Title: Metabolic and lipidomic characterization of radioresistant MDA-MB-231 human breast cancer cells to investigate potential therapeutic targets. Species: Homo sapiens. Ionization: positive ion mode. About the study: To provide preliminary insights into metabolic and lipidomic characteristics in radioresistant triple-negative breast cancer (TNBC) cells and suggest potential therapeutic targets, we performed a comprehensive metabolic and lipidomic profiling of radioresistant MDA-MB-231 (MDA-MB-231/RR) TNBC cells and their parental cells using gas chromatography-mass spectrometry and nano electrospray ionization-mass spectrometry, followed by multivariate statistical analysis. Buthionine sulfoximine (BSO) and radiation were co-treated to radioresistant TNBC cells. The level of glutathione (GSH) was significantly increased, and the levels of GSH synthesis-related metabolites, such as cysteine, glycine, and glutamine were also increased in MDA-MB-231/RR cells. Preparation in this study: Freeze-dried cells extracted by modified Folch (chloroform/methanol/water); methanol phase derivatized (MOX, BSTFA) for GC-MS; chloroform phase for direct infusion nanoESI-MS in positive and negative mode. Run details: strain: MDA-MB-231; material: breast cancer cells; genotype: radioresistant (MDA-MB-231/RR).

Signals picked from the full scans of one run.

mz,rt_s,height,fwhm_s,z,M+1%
532.1,74,3.5e4,6,-,-
759.6,74,3.0e4,9,-,-
822.7,74,2.9e4,1,-,-
835.4,74,2.1e4,4,-,-
608.6,74,3.2e4,7,-,-
615.1,74,3.0e4,4,-,-
810.4,74,2.9e4,7,-,-
627.0,74,2.7e4,10,-,-
791.5,74,1.9e4,3,-,-
522.9,74,2.3e4,7,-,-
876.4,74,2.2e4,3,-,-
607.7,74,2.0e4,2,-,-
785.3,74,3.1e4,1,-,-
808.4,74,2.5e4,5,-,-
813.7,74,1.9e4,3,-,-
824.7,74,1.9e4,2,1,71
668.2,74,1.9e4,2,-,-
811.4,74,2.5e4,4,1,80
593.8,74,2.3e4,3,-,-
806.4,74,2.0e4,10,-,-
985.4,74,3.3e4,5,1,80
799.7,74,2.9e4,4,-,-
585.0,74,2.7e4,6,-,-
832.6,74,2.6e4,21,-,-
706.7,74,2.4e4,4,-,-
766.3,74,2.3e4,5,-,-
730.4,74,2.0e4,4,-,-
762.6,74,3.0e4,4,-,-
775.1,74,2.4e4,5,-,-
624.9,74,2.4e4,10,-,-
595.7,74,2.4e4,7,-,-
792.5,74,2.1e4,13,-,-
607.6,74,2.5e4,23,-,-
1039.3,75,2.1e4,5,-,-
606.9,75,2.0e4,16,-,-
904.5,75,1.9e4,2,-,-
626.1,75,1.8e4,5,-,-
731.9,75,2.9e4,0,-,-
641.2,75,2.5e4,7,-,-
640.3,75,1.9e4,10,-,-
824.1,75,1.9e4,4,-,-
606.3,75,1.8e4,2,-,-
687.0,75,1.9e4,2,-,-
734.4,75,2.9e4,5,1,51
816.5,75,2.6e4,13,-,-
831.7,75,2.4e4,4,-,-
822.6,75,2.4e4,10,-,-
895.0,75,2.2e4,11,-,-
773.2,75,2.0e4,4,-,-
480.6,75,1.8e4,4,-,-
611.2,75,3.5e4,6,-,-
752.4,75,2.9e4,2,-,-
640.9,75,2.4e4,1,-,-
747.5,75,2.2e4,8,-,-
704.5,75,2.1e4,9,-,-
769.3,75,1.9e4,7,-,-
816.3,75,3.0e4,13,-,-
768.6,75,2.5e4,1,-,-
791.3,75,2.2e4,2,-,-
1008.4,75,1.8e4,2,-,-
944.3,75,1.8e4,3,-,-
733.3,75,3.0e4,2,-,-
508.6,75,3.0e4,7,-,-
797.4,75,1.8e4,3,-,-
782.6,75,3.3e4,8,-,-
624.4,75,2.1e4,5,-,-
1072.1,75,2.0e4,2,-,-
766.4,76,2.4e4,5,-,-
897.2,76,1.8e4,2,-,-
809.7,76,2.4e4,5,-,-
685.0,76,2.3e4,12,-,-
744.4,76,2.2e4,4,-,-
580.6,76,1.8e4,4,-,-
770.6,76,1.8e4,2,1,72
1035.5,76,3.6e4,1,-,-
1037.0,76,3.3e4,1,-,-
718.4,76,2.9e4,5,1,62
746.8,76,2.6e4,2,-,-
825.7,76,2.5e4,5,-,-
626.9,76,2.2e4,4,-,-
1085.4,76,2.1e4,3,-,-
623.4,76,2.0e4,2,-,-
812.4,76,1.9e4,16,-,-
1041.3,76,1.9e4,2,-,-
480.6,76,2.0e4,3,-,-
893.5,76,2.0e4,2,1,71
772.4,76,1.8e4,2,-,-
611.1,76,3.0e4,3,-,-
758.0,76,2.7e4,2,-,-
790.3,76,2.4e4,4,-,-
590.7,76,2.4e4,8,-,-
1037.3,76,2.3e4,4,-,-
744.5,76,2.2e4,6,-,-
1007.6,76,1.9e4,1,-,-
563.6,76,1.9e4,2,-,-
576.2,76,2.7e4,7,-,-
533.2,76,2.1e4,5,-,-
763.0,76,2.0e4,3,1,61
794.4,76,1.9e4,4,-,-
824.4,76,1.8e4,4,-,-
